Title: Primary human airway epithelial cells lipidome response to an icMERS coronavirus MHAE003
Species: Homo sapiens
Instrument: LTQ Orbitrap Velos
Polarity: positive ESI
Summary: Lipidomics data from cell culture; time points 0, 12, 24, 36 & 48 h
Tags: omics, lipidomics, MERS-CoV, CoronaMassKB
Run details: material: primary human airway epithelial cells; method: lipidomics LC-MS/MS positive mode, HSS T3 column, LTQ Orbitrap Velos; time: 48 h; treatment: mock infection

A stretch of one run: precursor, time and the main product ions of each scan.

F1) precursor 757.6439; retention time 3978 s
mz,intensity
184.0630,5
364.3773,4
365.4000,5
390.3596,4
391.3608,7
392.4148,4
393.4637,6
490.5760,6
606.8226,49
607.8187,25
626.7654,5
640.8663,9
644.7231,9
697.7806,10
698.6797,6
699.7181,42
700.8213,4
701.9127,6
721.7433,7
738.8872,20
739.8624,100
740.7155,10

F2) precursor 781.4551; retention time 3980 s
mz,intensity
340.0693,15
407.4305,100
725.7124,3
762.9297,4
764.3591,31

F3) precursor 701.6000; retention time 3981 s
mz,intensity
269.3097,7
270.3210,5
357.3447,37
358.3674,44
359.2913,39
375.3853,10
376.2961,14
377.3071,12
385.3849,3
386.4229,2
387.4182,2
429.3577,54
430.3300,100
431.3692,93
449.4736,3
641.6864,2
681.7796,4
682.7087,52
683.7001,78

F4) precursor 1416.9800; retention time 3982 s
mz,intensity
293.0755,14
445.3328,18
535.5630,22
796.7906,17
801.0637,20
814.8522,33
840.4590,14
869.8762,16
884.8041,16
918.9949,14
936.1997,32
981.0172,18
1053.2422,34
1078.1886,17
1193.3223,17
1259.0181,19
1380.1506,19
1385.2517,23
1386.2960,19
1398.0692,31
1398.8760,100
1399.5844,60

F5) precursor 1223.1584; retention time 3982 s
mz,intensity
520.6283,100
524.6875,31
525.9282,17
526.7999,21
596.6707,12
609.4504,8
610.6455,12
612.5831,9
618.6108,54
636.7330,17
646.6499,9
661.7198,15
662.7047,10
664.6280,9
696.8339,22
697.9707,72
698.9792,85
699.8400,46
860.9780,8
1125.0728,11
1191.3667,10
1205.3485,32

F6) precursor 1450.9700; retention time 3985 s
mz,intensity
573.5770,8
574.5735,5
575.5775,35
576.5834,18
601.5908,37
602.5917,21
603.6241,11
604.7419,5
821.4572,4
831.5297,4
832.5449,3
847.6035,20
848.6661,15
849.5914,82
850.5581,50
857.5782,4
875.5883,100
876.5658,59
877.5957,22
878.6096,12
903.6060,4
904.6714,3

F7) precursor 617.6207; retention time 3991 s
mz,intensity
267.2949,8
281.3490,9
295.3233,9
309.3376,10
323.3632,9
337.3052,8
351.3309,9
365.3685,11
379.4255,10
393.4127,9
407.4640,12
421.4641,8
449.5286,10
463.5149,8
477.5446,8
491.5916,8
533.6166,8
547.6238,7
561.5395,11
571.7081,8
581.6765,8
599.7254,100

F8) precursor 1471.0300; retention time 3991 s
mz,intensity
601.6814,18
850.9122,13
853.7274,29
856.0731,22
869.6392,37
871.6451,100
872.6315,15
876.5256,20
877.5066,39
878.6572,15
879.6964,28
894.7499,12
895.6329,21
896.6327,20
897.6057,68
899.5413,33
907.6726,14
910.1328,12
1218.0760,12
1383.2106,13
1453.5116,24
1454.3782,19

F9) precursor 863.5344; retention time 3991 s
mz,intensity
551.0942,10
563.5742,10
564.5846,16
576.6297,12
589.7275,29
591.7963,11
592.5665,14
593.7400,9
606.8420,11
682.9647,16
683.8765,18
701.8514,10
776.8131,11
804.1628,31
804.8420,94
805.7727,21
807.0801,10
807.8970,15
831.8712,9
844.9441,51
845.8954,100
846.7686,17

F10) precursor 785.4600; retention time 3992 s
mz,intensity
96.0511,4
101.9461,5
109.1012,7
156.9049,5
160.8664,5
184.0728,100
185.0755,10
217.0607,5
222.1776,5
363.1767,5
417.0388,5
443.7474,4
557.1506,5
569.8985,4
703.5628,5

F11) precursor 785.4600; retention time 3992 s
mz,intensity
184.0763,31
342.1877,12
343.1674,5
392.4016,12
393.4430,15
409.4969,45
490.5747,4
631.3752,5
644.8015,8
668.8412,6
724.6273,5
725.8378,11
726.7126,5
727.7709,8
728.8134,5
729.8712,10
739.9727,6
749.9534,5
754.0995,5
766.9103,42
767.8818,100
768.6211,33

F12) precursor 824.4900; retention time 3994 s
mz,intensity
184.2045,11
264.3246,11
486.6606,9
523.5828,14
537.7662,17
550.5891,18
551.6375,13
614.7863,20
643.8366,15
682.8131,12
683.8016,14
700.8571,15
753.2311,9
764.9243,33
765.8542,19
767.1685,11
781.9042,13
789.9135,9
791.8459,14
806.1262,75
806.9070,100
807.8673,14

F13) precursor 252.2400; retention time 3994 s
mz,intensity
113.0587,4
138.0943,26
140.1162,20
153.1267,30
155.1243,5
180.1508,100
180.8096,7
195.1656,10

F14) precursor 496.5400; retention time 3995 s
mz,intensity
215.1015,8
338.4205,13
439.5027,5
440.4924,14
478.6610,100
479.5645,13

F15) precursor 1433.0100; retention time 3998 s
mz,intensity
507.5164,21
743.8666,28
849.5645,28
872.7936,25
876.7345,21
1092.8718,23
1097.1361,34
1100.1567,33
1245.3983,24
1246.6025,20
1247.4019,32
1289.1659,30
1319.4121,30
1344.4180,27
1358.8805,23
1372.4379,53
1373.3313,25
1381.1971,20
1383.1801,24
1400.2859,28
1414.3267,21
1415.3444,100

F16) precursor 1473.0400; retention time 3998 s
mz,intensity
575.7548,14
601.6799,10
843.4933,7
851.6272,15
852.6401,7
853.6544,61
854.6985,43
869.6943,28
870.7173,23
871.7189,98
872.6677,74
879.6488,47
880.7361,45
881.6382,20
882.7941,10
897.6810,100
898.6592,68
899.6218,29
900.6440,26
1413.6829,12
1443.3529,7
1455.4471,10

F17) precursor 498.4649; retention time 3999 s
mz,intensity
497.5485,10
498.2855,1
498.3464,1
498.4655,100
498.5375,3

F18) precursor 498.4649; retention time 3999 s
mz,intensity
408.5789,100
479.6836,65

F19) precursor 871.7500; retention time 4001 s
mz,intensity
184.0191,100
184.9536,12
186.0038,3
559.6176,2
575.6492,3
577.7311,2
614.8061,3
615.6123,17
685.8904,2
686.7631,20
784.0282,2
811.9744,5
814.0225,3
835.9446,3
853.0458,11
853.9562,47
854.9685,4

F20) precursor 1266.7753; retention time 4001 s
mz,intensity
310.2858,25
565.6167,21
638.6340,24
639.5200,31
654.3817,32
659.8060,21
662.6282,24
665.6823,34
681.6986,100
683.6898,56
706.6858,26
707.6385,42
782.0020,21
782.8049,18
859.7876,20
1044.4565,29
1107.1628,29
1177.2214,30
1190.1196,24
1207.6963,22
1237.3038,21
1250.3035,99

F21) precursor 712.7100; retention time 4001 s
mz,intensity
412.4259,12
413.3757,7
439.4622,7
440.5170,10
466.4846,9
467.4489,12
494.5372,8
495.5427,9
522.5909,12
523.6324,10
551.7169,10
581.7317,12
600.5970,7
611.8617,7
629.8094,7
653.8121,11
654.8411,25
655.6558,68
656.6243,100
693.8140,29
694.7626,57
695.7228,16

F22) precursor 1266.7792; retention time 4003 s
mz,intensity
442.4730,16
496.7010,16
542.6815,15
605.7456,21
606.8932,13
638.5233,14
663.8654,13
680.7308,15
692.7834,18
706.6779,13
708.7354,30
866.9778,15
927.8026,14
944.1171,13
1000.9578,20
1002.1472,20
1059.3857,16
1066.2634,14
1207.6006,13
1231.1383,13
1239.8522,29
1249.2484,100

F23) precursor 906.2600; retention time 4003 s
mz,intensity
220.9727,2
266.9584,6
281.0233,11
325.0481,4
341.0165,24
355.0976,48
428.4554,3
429.1041,100
503.1448,8
887.9886,3
889.1556,8

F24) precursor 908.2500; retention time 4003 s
mz,intensity
149.0445,76
167.0549,31
221.0837,79
222.0844,18
225.0422,61
239.0941,54
281.0507,38
285.0091,41
299.0610,68
300.0615,26
301.0576,20
341.0165,49
343.0161,21
355.0691,99
356.0698,48
357.0668,52
359.0276,100
360.0276,47
361.0251,55
429.0881,27
430.0900,16
431.0848,26

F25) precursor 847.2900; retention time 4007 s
mz,intensity
184.0878,49
185.1316,9
190.9922,4
207.0358,41
207.9832,13
221.1121,100
222.1145,42
222.9272,4
281.0770,34
282.1246,17
295.1249,95
296.1030,60
369.1587,95
370.1599,85
443.1756,12
444.2429,8
517.2373,5
573.7898,6
590.9647,5
661.8397,5
828.8781,25
830.3104,50

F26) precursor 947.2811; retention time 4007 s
mz,intensity
408.5022,6
588.8080,7
601.7722,6
654.8109,7
682.7997,6
701.9177,7
741.7379,8
759.8486,6
871.2303,9
872.9104,8
884.0331,11
887.0022,11
888.8591,18
889.8783,10
891.9674,6
897.9971,10
901.8898,9
910.7772,10
912.0563,14
912.9830,7
929.0563,100
930.0646,48

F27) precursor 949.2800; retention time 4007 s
mz,intensity
432.4966,8
551.7520,24
557.6733,11
629.7430,9
647.8545,12
664.7969,20
757.9333,8
808.0073,18
846.0581,10
850.4755,10
873.4943,21
888.0428,16
890.4305,10
891.1991,10
891.8866,18
892.9891,14
913.9808,26
914.9705,16
922.0953,10
931.0317,100
932.0303,59
932.9353,18

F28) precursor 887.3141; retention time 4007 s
mz,intensity
92.9720,5
159.1078,5
184.0726,100
185.0756,15
294.8000,6
297.3336,5
425.3874,6
428.0139,5
577.0018,5
595.3119,5
595.4393,5
648.4005,5
676.7402,6
686.6497,6
863.5459,7
868.8835,9
881.5206,6

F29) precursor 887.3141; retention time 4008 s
mz,intensity
184.1322,7
575.5980,7
604.7344,9
618.7366,7
702.6729,7
769.0508,8
774.9767,8
799.8893,15
811.1287,8
812.9598,8
827.0277,23
827.8986,18
828.9447,8
830.8408,7
842.8903,7
843.7909,7
851.1366,14
851.9279,14
856.1334,7
868.8979,100
869.9504,91
871.0780,9

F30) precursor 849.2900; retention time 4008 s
mz,intensity
149.0444,75
150.0433,16
167.0550,30
184.0726,29
221.0836,100
222.0840,45
223.0801,27
225.0422,97
226.0422,46
227.0382,32
239.0940,68
240.0945,34
241.0909,25
274.9685,25
281.0503,18
282.0500,15
295.1024,29
296.1032,17
299.0608,38
300.0615,30
301.0580,23
575.5035,21
